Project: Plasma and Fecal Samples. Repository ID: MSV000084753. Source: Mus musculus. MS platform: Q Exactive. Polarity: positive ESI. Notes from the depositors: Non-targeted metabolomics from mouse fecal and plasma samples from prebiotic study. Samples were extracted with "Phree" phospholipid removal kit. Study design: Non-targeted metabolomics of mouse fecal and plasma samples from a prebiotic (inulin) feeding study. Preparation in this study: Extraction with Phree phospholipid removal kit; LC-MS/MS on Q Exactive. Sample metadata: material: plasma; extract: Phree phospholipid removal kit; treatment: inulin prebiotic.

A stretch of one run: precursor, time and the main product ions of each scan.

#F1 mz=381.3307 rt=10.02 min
Ion m/z, Intensity
95.0165, 6
113.0171, 8
129.0481, 113
131.0273, 21
145.0429, 159
147.0226, 10
347.2878, 26
363.3193, 66
365.2982, 36
381.3300, 999

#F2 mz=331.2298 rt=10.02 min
Ion m/z, Intensity
153.0036, 200
154.0028, 107
155.0192, 187
156.0184, 131
171.0141, 999
172.0139, 701
194.0291, 65
221.1026, 41
222.1037, 81
223.1177, 66
224.1194, 112
239.1132, 232
240.1145, 463
290.2033, 47
308.2141, 454
331.2249, 64

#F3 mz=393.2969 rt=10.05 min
Ion m/z, Intensity
90.1103, 23
149.0232, 59
240.2548, 33
243.7915, 24
255.3152, 27
262.1776, 82
263.1808, 109
281.1729, 56
313.7910, 41
323.6809, 28
393.2974, 999

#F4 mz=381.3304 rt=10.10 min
Ion m/z, Intensity
113.0169, 10
129.0482, 125
131.0273, 20
143.0818, 9
145.0430, 163
147.0220, 12
347.2880, 23
363.3193, 63
365.2982, 37
381.3301, 999

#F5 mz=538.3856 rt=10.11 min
Ion m/z, Intensity
216.1385, 104
217.1346, 52
218.1541, 76
234.1490, 64
243.1495, 68
245.1650, 537
261.1598, 195
262.1439, 112
271.1442, 66
273.1595, 83
289.1549, 270
290.1388, 335
291.1703, 77
317.1497, 999
319.2375, 48
335.1602, 521
347.2331, 147
391.2229, 187
403.2958, 303
447.2864, 88

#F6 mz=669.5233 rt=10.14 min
Ion m/z, Intensity
214.9856, 71
229.0016, 148
283.2630, 62
284.2662, 48
311.2943, 56
312.2989, 56
339.2285, 704
399.1963, 41
415.2258, 58
507.4166, 821
567.3857, 54
583.4138, 55
651.5127, 81
653.4935, 68
669.5241, 999

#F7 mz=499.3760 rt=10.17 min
Ion m/z, Intensity
90.9772, 883
158.9642, 829
178.1231, 48
226.9515, 999
250.1068, 96
268.1177, 72
499.3779, 71

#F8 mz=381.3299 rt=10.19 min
Ion m/z, Intensity
95.0165, 7
113.0168, 10
129.0481, 102
131.0272, 20
145.0429, 156
147.0224, 10
347.2880, 21
363.3194, 63
365.2989, 40
381.3299, 999

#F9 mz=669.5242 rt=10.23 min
Ion m/z, Intensity
197.0113, 36
213.0065, 57
214.9863, 78
229.0016, 171
283.2629, 46
284.2671, 43
311.2948, 46
312.2966, 54
339.2285, 790
399.1958, 45
415.2283, 40
507.4165, 818
567.3810, 35
583.4157, 65
651.5125, 91
653.4905, 77
669.5239, 999

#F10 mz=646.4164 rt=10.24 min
Ion m/z, Intensity
99.0446, 200
159.0804, 82
171.0653, 74
173.0598, 74
175.0754, 107
187.0756, 319
191.0706, 91
215.0704, 620
217.0860, 82
219.0652, 99
233.0809, 213
243.0650, 171
249.1125, 103
259.0963, 202
261.0760, 135
261.1496, 85
275.1277, 72
277.1072, 639
287.0915, 130
289.1435, 346
305.1020, 999
317.1384, 240
323.1126, 181
333.1697, 197
351.1086, 359
351.1796, 330
361.1645, 138
369.1184, 93
379.1751, 308
391.2120, 122
407.1690, 98
425.1807, 241
435.2379, 226
453.2487, 310
481.2435, 259
555.3161, 96

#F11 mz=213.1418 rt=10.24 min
Ion m/z, Intensity
113.0170, 18
129.0481, 168
131.0273, 52
145.0429, 274
147.0221, 18
179.1001, 65
195.1314, 171
197.1106, 81
213.1419, 999

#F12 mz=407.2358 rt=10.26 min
Ion m/z, Intensity
127.1123, 9
135.0037, 17
149.0236, 51
169.0477, 9
220.9997, 8
281.1727, 141
295.1522, 14
330.0121, 21
351.1786, 20
361.3261, 15
375.2655, 11
407.2405, 999

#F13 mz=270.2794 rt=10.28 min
Ion m/z, Intensity
158.1541, 331
270.2795, 999

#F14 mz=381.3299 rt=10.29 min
Ion m/z, Intensity
113.0170, 10
129.0482, 109
131.0275, 20
145.0429, 150
147.0219, 10
347.2886, 24
363.3194, 57
365.2982, 36
381.3298, 999

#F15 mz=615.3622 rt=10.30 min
Ion m/z, Intensity
193.0864, 51
206.0813, 60
220.0969, 88
248.0918, 146
322.1651, 163
340.1763, 54
343.2220, 47
407.2408, 999
474.2823, 136
527.3112, 41

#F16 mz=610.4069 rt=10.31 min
Ion m/z, Intensity
200.9522, 41
220.0969, 61
248.0921, 97
265.1179, 49
265.1913, 66
293.1860, 60
321.1812, 283
322.1659, 118
339.1911, 71
375.1921, 111
395.2543, 999
449.2658, 101
469.3281, 54
523.3377, 192
539.3695, 184

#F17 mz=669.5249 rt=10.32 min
Ion m/z, Intensity
213.0070, 40
214.9862, 69
229.0015, 150
247.0126, 38
283.2636, 47
284.2657, 33
311.2942, 45
329.1167, 36
339.2285, 729
399.1966, 43
415.2259, 47
507.4164, 793
567.3847, 45
583.4159, 49
601.4901, 33
651.5137, 71
653.4935, 66
669.5240, 999

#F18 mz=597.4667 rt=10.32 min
Ion m/z, Intensity
209.0482, 40
343.1690, 84
507.4167, 999
511.3574, 42
581.4353, 105
597.4668, 378

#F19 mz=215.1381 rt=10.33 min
Ion m/z, Intensity
133.0230, 62
147.0386, 287
149.0178, 17
199.1063, 118
215.1380, 999

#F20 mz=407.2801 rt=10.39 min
Ion m/z, Intensity
87.9393, 11
135.0031, 76
149.0242, 12
184.8894, 12
185.0420, 14
265.2093, 11
281.1726, 161
295.1530, 41
330.0141, 44
361.3304, 30
407.2790, 999

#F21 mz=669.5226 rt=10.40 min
Ion m/z, Intensity
213.0065, 40
214.9865, 58
229.0016, 157
283.2631, 48
284.2665, 43
311.2944, 42
312.2989, 44
339.2285, 718
415.2266, 51
507.4166, 821
567.3833, 50
583.4143, 70
651.5126, 75
653.4938, 81
669.5219, 999

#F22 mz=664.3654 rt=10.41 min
Ion m/z, Intensity
123.0419, 85
151.0731, 243
198.0867, 41
266.1489, 267
279.1570, 151
293.1360, 804
295.1432, 65
297.1601, 69
298.1386, 89
307.1516, 999
309.1675, 520
309.2794, 80
311.2944, 164
387.1546, 87
407.2408, 717
421.2198, 320
423.2353, 238
565.2938, 144
607.3459, 40

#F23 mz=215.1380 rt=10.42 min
Ion m/z, Intensity
115.0128, 11
133.0229, 65
147.0386, 270
149.0178, 19
192.0187, 21
199.1062, 112
215.1378, 999

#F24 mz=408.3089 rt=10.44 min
Ion m/z, Intensity
81.0192, 882
94.0269, 404
108.0424, 88
122.0580, 75
136.0734, 94
150.0891, 166
164.1047, 169
178.1203, 170
192.1361, 118
206.1517, 146
221.1752, 359
236.1621, 79
248.1620, 85
250.1778, 999
266.1728, 298
406.2926, 56

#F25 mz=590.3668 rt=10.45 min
Ion m/z, Intensity
151.0731, 131
166.0966, 33
266.1489, 85
279.1567, 789
407.2405, 181
590.3666, 999

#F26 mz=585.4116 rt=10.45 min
Ion m/z, Intensity
174.0909, 50
176.1071, 146
190.1225, 85
200.1069, 72
201.0911, 53
216.1020, 130
218.1176, 323
234.1126, 84
236.0932, 98
236.1282, 665
244.0972, 67
262.1075, 167
264.1232, 999
264.1578, 72
280.1178, 104
290.1022, 209
290.1732, 46
292.1908, 676
308.1128, 363
318.1700, 65
320.1856, 204
326.1234, 87
338.2334, 47
346.1644, 42
348.2538, 130
364.1758, 251
364.2469, 101
366.2640, 72
392.2433, 48
394.2596, 96
420.2385, 46
438.2477, 59
450.3216, 488
466.3165, 242
476.3008, 47
494.3113, 96

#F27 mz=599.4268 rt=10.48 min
Ion m/z, Intensity
136.0758, 55
141.0546, 42
169.0496, 258
202.1226, 95
203.1069, 81
204.1383, 239
230.1176, 617
232.1332, 723
248.1279, 119
258.1125, 129
260.1282, 118
276.1230, 655
278.1386, 117
294.1334, 197
304.1178, 305
322.1284, 999
332.1855, 51
350.1965, 43
378.1910, 453
452.2642, 53
508.3273, 93

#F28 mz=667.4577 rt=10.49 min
Ion m/z, Intensity
171.0141, 40
217.1336, 48
231.1129, 66
245.1284, 338
273.1234, 186
291.1341, 53
305.1857, 62
318.1896, 43
319.2015, 61
333.1806, 126
347.1965, 312
375.1915, 419
393.2013, 46
421.2697, 125
449.2647, 999
523.3379, 310

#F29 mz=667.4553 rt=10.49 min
Ion m/z, Intensity
217.1335, 49
231.1130, 63
245.1285, 336
273.1234, 225
291.1338, 53
305.1858, 44
317.1853, 42
319.2018, 80
333.1808, 133
346.1841, 41
347.1965, 336
375.1916, 428
393.2015, 62
421.2700, 162
449.2648, 999
523.3381, 321

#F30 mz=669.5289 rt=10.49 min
Ion m/z, Intensity
213.0065, 47
214.9858, 71
229.0015, 154
247.0126, 37
283.2637, 48
311.2943, 51
312.2981, 43
339.2285, 727
399.1950, 44
415.2265, 54
450.2684, 59
451.2712, 63
507.4166, 767
525.3439, 33
567.3813, 46
583.4155, 61
651.5135, 74
653.4918, 73
669.5240, 999

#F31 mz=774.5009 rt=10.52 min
Ion m/z, Intensity
99.0445, 128
171.0653, 116
183.0653, 100
209.0809, 48
213.0911, 46
225.0743, 54
241.0859, 131
269.0805, 254
287.0916, 79
289.1067, 47
303.1225, 62
313.1067, 80
315.0866, 75
331.1175, 317
333.0975, 43
343.1541, 47
349.1282, 44
359.1124, 226
371.1490, 44
377.1232, 219
387.1804, 44
395.1339, 115
405.1182, 106
405.1905, 72
423.1284, 999
433.1858, 214
451.1968, 47
479.1923, 212
507.2596, 74
553.2643, 113
581.3323, 41
609.3282, 62

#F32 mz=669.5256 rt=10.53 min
Ion m/z, Intensity
110.0717, 37
213.0066, 48
214.9857, 57
229.0015, 147
232.9966, 33
247.0124, 36
283.2630, 54
311.2945, 45
312.2978, 42
339.2284, 751
399.1946, 41
415.2258, 50
507.4163, 810
567.3819, 46
583.4139, 72
651.5114, 73
653.4902, 71
669.5236, 999

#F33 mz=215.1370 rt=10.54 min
Ion m/z, Intensity
115.0127, 14
133.0230, 69
147.0386, 264
149.0178, 16
192.0192, 99
199.1062, 110
215.1377, 999

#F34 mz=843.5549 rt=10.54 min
Ion m/z, Intensity
87.0920, 183
88.9270, 51
171.0653, 85
180.1021, 294
219.0656, 77
227.1277, 81
252.1233, 175
282.1486, 107
288.0758, 59
297.0970, 101
308.1859, 149
310.1454, 325
338.1385, 246
356.1485, 216
374.1604, 92
380.2051, 61
384.1432, 201
386.1574, 64
400.1737, 282
402.1522, 235
412.2109, 70
428.1704, 218
446.1798, 189
448.2595, 70
458.2169, 176
464.1904, 142
474.1764, 151
492.1869, 999
502.2416, 213
514.2781, 103
535.3273, 101
548.2461, 227
583.8582, 82
622.3259, 382
678.3817, 78

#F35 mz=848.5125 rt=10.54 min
Ion m/z, Intensity
183.7912, 32
247.1242, 33
279.1571, 36
336.1209, 260
477.2456, 81
535.3210, 42
716.2278, 44
780.4539, 126
792.4573, 66
848.5123, 999

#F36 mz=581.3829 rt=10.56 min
Ion m/z, Intensity
109.1019, 46
121.1016, 36
176.8500, 30
181.0514, 42
184.0956, 45
202.1224, 88
253.0701, 74
276.1961, 36
277.1979, 45
302.1748, 38
331.1761, 50
343.7511, 42
405.2463, 47
423.2527, 39
423.8077, 35
479.3188, 105
581.3873, 999

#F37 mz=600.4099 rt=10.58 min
Ion m/z, Intensity
87.0922, 88
181.0860, 387
187.1119, 42
203.1069, 238
213.0913, 48
215.1069, 69
217.0859, 125
230.1179, 42
231.1017, 317
232.1329, 54
237.1486, 252
241.0865, 63
249.1122, 97
259.0966, 999
277.1064, 214
305.1012, 205
305.1747, 114
315.1590, 166
322.1282, 50
333.1698, 830
351.1792, 70
361.1649, 672
379.1770, 109
389.2327, 45
407.2431, 507
435.2379, 249
481.3193, 73
510.4163, 100

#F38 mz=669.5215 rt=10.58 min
Ion m/z, Intensity
213.0074, 40
214.9864, 55
229.0017, 111
283.2636, 57
284.2662, 59
311.2955, 46
312.2976, 53
337.2746, 31
339.2284, 621
399.1958, 33
415.2279, 45
507.4166, 762
567.3812, 42
583.4128, 61
651.5155, 62
653.4930, 59
669.5245, 999

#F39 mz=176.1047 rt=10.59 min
Ion m/z, Intensity
82.0532, 79
94.0531, 97
134.0715, 354
135.0793, 999
153.0898, 49
176.1059, 480

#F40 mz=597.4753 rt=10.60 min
Ion m/z, Intensity
85.0766, 51
343.1690, 90
507.4165, 999
511.3582, 44
581.4361, 114
597.4665, 350
